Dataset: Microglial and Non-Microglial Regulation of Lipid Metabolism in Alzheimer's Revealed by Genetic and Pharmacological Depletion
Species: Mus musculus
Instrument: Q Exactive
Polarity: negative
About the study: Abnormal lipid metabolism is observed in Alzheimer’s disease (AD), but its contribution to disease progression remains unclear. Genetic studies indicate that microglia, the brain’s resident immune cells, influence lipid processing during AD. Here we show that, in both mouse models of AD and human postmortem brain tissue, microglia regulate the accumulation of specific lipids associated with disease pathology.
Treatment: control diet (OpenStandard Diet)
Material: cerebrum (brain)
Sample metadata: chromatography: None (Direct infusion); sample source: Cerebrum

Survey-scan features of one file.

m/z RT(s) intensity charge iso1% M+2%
827.900 130 2.8e4 - - -
639.461 130 2.7e4 - - -
784.484 130 2.7e4 - - -
716.521 130 2.7e4 - - -
675.444 130 2.6e4 - - -
623.466 130 2.6e4 - - -
911.889 131 6.1e4 2 69 -
613.952 131 5.9e4 - - -
785.701 131 5.6e4 - - -
658.937 131 4.8e4 - - -
878.893 131 4.7e4 - - -
783.930 131 4.5e4 1 57 -
728.009 131 4.4e4 - - -
821.514 131 4.2e4 - - -
894.888 131 4.1e4 - - -
970.937 131 3.8e4 - - -
723.978 131 3.5e4 - - -
592.451 131 3.3e4 - - -
553.279 131 3.3e4 - - -
806.931 131 3.2e4 - - -
840.932 131 3.0e4 - - -
801.433 131 2.9e4 - - -
713.946 131 2.9e4 - - -
761.899 132 4.8e4 - - -
745.904 132 3.3e4 - - -
725.441 132 3.2e4 - - -
678.463 132 3.1e4 - - -
551.954 132 2.9e4 - - -
843.933 132 2.6e4 - - -
563.302 132 2.1e4 - - -
759.535 132 2.2e4 - - -
583.471 133 3.7e4 - - -
960.888 133 3.2e4 - - -
927.888 133 2.7e4 - - -
618.447 133 2.4e4 - - -
672.879 133 2.4e4 - - -
642.494 133 2.2e4 - - -
593.408 133 2.0e4 - - -
718.441 133 1.9e4 - - -
800.931 133 6.4e4 - - -
814.735 133 4.4e4 - - -
660.950 133 2.7e4 - - -
811.716 133 1.7e4 - - -
679.407 135 1.1e4 - - -
695.907 137 3.4e4 - - -
727.545 137 3.2e4 - - -
859.471 137 2.6e4 - - -
733.414 137 2.3e4 - - -
834.948 137 2.3e4 - - -
844.892 137 3.8e4 - - -
703.193 137 3.7e4 - - -
576.457 137 3.6e4 - - -
593.951 137 3.4e4 - - -
908.426 137 2.7e4 - - -
782.495 137 2.5e4 - - -
983.810 137 2.4e4 - - -
684.540 138 5.2e4 - - -
629.338 138 4.1e4 - - -
587.290 138 3.3e4 - - -
794.567 138 3.3e4 - - -
727.444 138 3.2e4 - - -
716.522 138 3.1e4 - - -
975.781 138 3.1e4 - - -
700.525 138 2.8e4 - - -
789.476 138 2.7e4 - - -
815.562 138 2.7e4 - - -
844.605 138 2.6e4 - - -
744.553 138 2.6e4 - - -
645.332 138 2.5e4 - - -
888.934 138 2.4e4 - - -
783.436 138 2.0e4 - - -
677.909 138 2.0e4 - - -
863.563 139 7.4e4 - - -
909.547 139 7.0e4 - - -
686.856 139 4.7e4 - - -
841.500 139 2.6e4 - - -
738.501 139 6.4e4 - - -
571.259 139 2.6e4 - - -
730.546 139 2.5e4 - - -
827.941 139 2.3e4 - - -
790.551 140 6.5e4 - - -
943.425 140 6.2e4 - - -
888.556 140 5.4e4 - - -
569.243 140 4.7e4 - - -
907.636 140 4.5e4 - - -
656.941 140 3.7e4 - - -
617.301 140 2.8e4 - - -
855.499 140 2.7e4 - - -
876.621 140 2.4e4 - - -
806.545 140 4.9e4 - - -
883.925 140 4.8e4 - - -
743.940 140 3.3e4 - - -
566.968 140 3.2e4 - - -
657.295 140 3.2e4 - - -
795.900 140 2.4e4 - - -
585.238 141 1.8e4 - - -
757.384 141 7.5e4 1 35 -
916.850 141 6.1e4 - - -
972.832 141 5.9e4 - - -
828.897 141 5.2e4 - - -
814.559 141 5.2e4 - - -
878.893 141 4.3e4 - - -
735.978 141 4.3e4 - - -
621.287 141 4.3e4 - - -
630.954 141 4.2e4 - - -
983.917 141 4.1e4 - - -
938.831 141 3.6e4 - - -
678.402 141 3.4e4 - - -
673.363 141 3.4e4 - - -
674.396 141 3.3e4 - - -
778.573 141 3.3e4 - - -
709.369 141 3.2e4 - - -
551.954 141 3.1e4 - - -
665.314 141 3.1e4 - - -
555.227 141 3.0e4 - - -
843.933 141 2.8e4 - - -
599.254 141 2.7e4 - - -
701.321 141 2.6e4 - - -
784.936 141 2.4e4 - - -
916.920 141 2.3e4 - - -
589.342 141 2.3e4 - - -
568.450 141 2.2e4 - - -
567.227 141 2.1e4 - - -
716.521 141 2.1e4 - - -
993.884 141 2.0e4 - - -
557.455 141 2.0e4 - - -
780.516 142 7.8e4 - - -
585.311 142 6.8e4 - - -
752.847 142 6.8e4 - - -
674.941 142 6.4e4 - - -
760.946 142 6.3e4 - - -
934.941 142 4.6e4 - - -
587.318 142 4.3e4 - - -
836.942 142 4.2e4 - - -
573.274 142 4.0e4 - - -
742.537 142 3.8e4 - - -
557.279 142 3.8e4 - - -
618.447 142 3.2e4 - - -
882.848 142 3.1e4 - - -
568.537 142 3.1e4 - - -
583.259 142 3.0e4 - - -
563.956 142 3.0e4 - - -
927.934 142 2.8e4 - - -
983.844 142 2.7e4 - - -
700.536 142 2.7e4 - - -
818.839 142 2.6e4 - - -
742.386 142 2.5e4 - - -
906.925 142 2.4e4 - - -
786.704 142 2.3e4 - - -
566.521 142 2.2e4 - - -
812.579 142 2.2e4 - - -
675.444 142 2.1e4 - - -
809.612 142 2.1e4 - - -
597.544 142 1.9e4 - - -
733.934 143 3.3e4 - - -
593.951 143 1.9e4 - - -
806.931 144 1.6e4 - - -
879.604 145 7.2e4 - - -
739.002 145 6.7e4 2 80 -
735.476 145 6.7e4 - - -
806.545 145 5.4e4 - - -
725.993 145 5.2e4 - - -
905.620 145 4.8e4 - - -
728.010 145 4.3e4 - - -
658.937 145 3.7e4 - - -
751.503 145 3.6e4 - - -
772.484 145 3.3e4 - - -
713.492 145 3.1e4 - - -
784.986 145 2.7e4 - - -
944.822 145 2.6e4 - - -
668.961 145 2.4e4 - - -
743.940 145 2.2e4 - - -
585.451 145 2.1e4 - - -
826.549 145 2.0e4 - - -
567.444 145 2.0e4 - - -
693.943 145 2.0e4 - - -
763.943 145 2.0e4 - - -
821.544 145 1.9e4 - - -
587.290 145 1.8e4 - - -
607.456 145 1.7e4 - - -
984.824 145 7.8e4 - - -
817.577 145 4.4e4 - - -
574.955 145 2.9e4 - - -
950.921 145 2.4e4 - - -
704.303 145 1.8e4 - - -
846.525 145 1.8e4 - - -
737.492 148 5.8e4 - - -
724.986 148 5.2e4 - - -
643.947 148 2.8e4 - - -
591.461 148 1.7e4 - - -
909.928 148 5.2e4 - - -
600.944 148 4.7e4 - - -
925.427 148 2.2e4 - - -
859.472 148 2.1e4 - - -
601.306 148 2.1e4 - - -
623.466 148 1.9e4 - - -
745.904 148 1.8e4 - - -
622.956 148 1.5e4 - - -
709.340 149 1.6e4 - - -
597.426 150 2.2e4 - - -
625.319 150 1.9e4 - - -
812.542 150 6.5e4 - - -
970.937 150 3.9e4 - - -
789.476 150 2.3e4 - - -
663.949 150 2.2e4 - - -
566.968 150 2.0e4 - - -
724.498 150 1.8e4 - - -
901.426 150 1.4e4 - - -
862.605 151 4.0e4 - - -
713.946 151 2.1e4 - - -
827.942 151 2.0e4 - - -
983.917 151 2.6e4 - - -
825.434 151 2.0e4 - - -
582.516 151 1.7e4 - - -
585.274 151 1.5e4 - - -
625.447 151 1.5e4 - - -
617.300 151 1.5e4 - - -
983.811 151 1.4e4 - - -
994.941 151 1.3e4 - - -
784.985 152 2.0e4 - - -
730.546 152 1.9e4 - - -
876.584 152 1.9e4 - - -
822.525 152 1.7e4 - - -
577.261 152 4.2e4 - - -
578.273 152 3.6e4 - - -
659.548 152 3.4e4 - - -
673.363 152 2.6e4 - - -
783.931 152 2.4e4 - - -
607.456 152 1.8e4 - - -
917.926 152 1.6e4 - - -
593.407 152 1.5e4 - - -
742.385 153 2.4e4 - - -
812.578 153 1.8e4 - - -
836.577 153 1.7e4 - - -
840.933 155 1.3e4 - - -
775.437 155 2.0e4 - - -
683.500 155 1.4e4 - - -
892.531 155 1.2e4 - - -
584.416 155 1.2e4 - - -
566.522 155 1.0e4 - - -
740.009 156 1.1e4 - - -
944.822 156 1.5e4 - - -
861.592 159 1.2e4 - - -
585.311 159 6.7e4 1 18 -
808.512 159 6.7e4 - - -
726.542 159 6.1e4 - - -
743.439 159 5.8e4 - - -
776.939 159 5.5e4 - - -
812.542 159 5.5e4 - - -
957.921 159 5.4e4 - - -
976.421 159 5.0e4 - - -
786.391 159 4.8e4 - - -
774.935 159 4.8e4 - - -
990.921 159 4.6e4 - - -
794.545 159 4.6e4 - - -
936.935 159 4.5e4 - - -
806.530 159 4.4e4 - - -
941.803 159 4.2e4 - - -
776.559 159 4.2e4 - - -
728.557 159 4.1e4 - - -
862.605 159 4.0e4 - - -
609.452 159 3.9e4 - - -
577.261 159 3.9e4 - - -
807.499 159 3.8e4 - - -
817.578 159 3.8e4 - - -
722.512 159 3.6e4 - - -
802.558 159 3.6e4 - - -
744.553 159 3.5e4 - - -
709.369 159 3.4e4 - - -
686.855 159 3.3e4 - - -
861.892 159 3.3e4 - - -
864.567 159 3.2e4 - - -
581.293 159 3.1e4 - - -
956.921 159 3.1e4 - - -
988.841 159 3.1e4 - - -
711.902 159 2.8e4 - - -
794.568 159 2.8e4 - - -
844.605 159 2.7e4 - - -
659.548 159 2.7e4 - - -
782.495 159 2.7e4 - - -
630.954 159 2.5e4 - - -
664.346 159 2.5e4 - - -
754.573 159 2.5e4 - - -
758.496 159 2.5e4 - - -
709.340 159 2.5e4 - - -
893.932 159 2.5e4 - - -
660.952 159 2.5e4 - - -
678.463 159 2.4e4 - - -
976.782 159 2.3e4 - - -
989.088 159 2.2e4 - - -
634.335 159 2.2e4 - - -
555.440 159 1.8e4 - - -
783.930 159 1.7e4 - - -
647.464 159 1.6e4 - - -
922.919 159 1.6e4 - - -
880.508 159 1.6e4 - - -
972.832 160 7.4e4 - - -
693.444 160 6.9e4 - - -
710.444 160 6.2e4 - - -
738.500 160 5.0e4 - - -
859.427 160 4.6e4 1 59 -
735.978 160 4.3e4 - - -
767.935 160 3.9e4 - - -
968.942 160 3.4e4 - - -
842.432 160 3.3e4 - - -
750.934 160 3.2e4 - - -
748.986 160 3.1e4 - - -
644.385 160 2.6e4 - - -
793.937 160 2.4e4 - - -
617.301 160 1.9e4 - - -
994.941 160 1.8e4 - - -
585.238 160 1.7e4 - - -
579.276 160 2.7e4 - - -
577.454 161 2.4e4 - - -
659.450 161 2.4e4 - - -
720.516 161 2.0e4 - - -
578.913 161 1.9e4 - - -
844.891 161 1.6e4 - - -
876.428 162 6.5e4 - - -
751.001 162 5.5e4 - - -
667.942 162 5.4e4 - - -
724.986 162 5.4e4 - - -
581.513 162 5.0e4 1 44 -
772.396 162 4.9e4 - - -
564.534 162 4.6e4 - - -
944.542 162 3.9e4 - - -
760.440 162 3.7e4 - - -
708.945 162 3.6e4 - - -
813.732 162 3.1e4 - - -
742.442 162 3.1e4 - - -
623.466 162 3.0e4 - - -
867.930 162 3.0e4 - - -
678.462 162 2.6e4 - - -
778.900 162 2.6e4 - - -
834.485 162 2.3e4 - - -
657.296 162 2.1e4 - - -
734.939 162 2.1e4 - - -
786.704 162 2.0e4 - - -
605.455 162 1.9e4 - - -
587.290 162 1.8e4 - - -
765.525 162 1.8e4 - - -
803.561 162 1.6e4 - - -
888.556 163 7.7e4 - - -
750.542 163 7.4e4 - - -
862.605 163 6.7e4 1 48 -
817.577 163 5.3e4 - - -
736.484 163 5.1e4 2 82 -
860.589 163 5.0e4 - - -
806.545 163 4.7e4 1 52 -
797.532 163 4.7e4 - - -
821.515 163 4.6e4 - - -
809.516 163 4.4e4 - - -
970.937 163 4.4e4 - - -
892.616 163 4.3e4 - - -
727.545 163 4.0e4 - - -
728.009 163 4.0e4 - - -
575.955 163 3.9e4 - - -
749.530 163 3.6e4 - - -
735.476 163 3.3e4 - - -
728.557 163 3.3e4 - - -
796.510 163 3.3e4 - - -
620.919 163 2.5e4 - - -
589.342 163 2.5e4 - - -
586.323 163 2.2e4 - - -
887.608 163 2.0e4 - - -
768.544 163 1.9e4 - - -
841.499 164 2.5e4 - - -
826.548 164 2.4e4 - - -
827.942 164 2.3e4 - - -
784.485 164 2.1e4 2 97 -
942.806 164 1.7e4 - - -
668.962 164 1.5e4 - - -
939.091 164 1.3e4 - - -
771.392 164 8.0e4 - - -
630.376 164 6.5e4 - - -
575.466 164 5.0e4 - - -
724.484 164 4.9e4 - - -
739.002 164 4.9e4 2 64 -
973.549 164 4.2e4 - - -
633.332 164 3.6e4 - - -
614.463 164 3.3e4 - - -
713.994 164 2.3e4 - - -
792.438 164 2.2e4 - - -
628.909 164 2.0e4 - - -
730.546 164 1.8e4 - - -
660.952 164 1.8e4 - - -
585.451 164 1.5e4 - - -
741.382 165 6.9e4 - - -
761.993 165 5.9e4 - - -
794.568 165 3.4e4 - - -
917.487 165 3.2e4 - - -
733.483 165 2.8e4 - - -
557.279 165 2.4e4 - - -
637.445 165 1.8e4 - - -
578.274 165 4.9e4 - - -
710.431 165 3.7e4 - - -
944.821 165 1.9e4 - - -
751.503 166 1.8e4 - - -
692.445 166 1.8e4 - - -
704.303 166 1.7e4 - - -
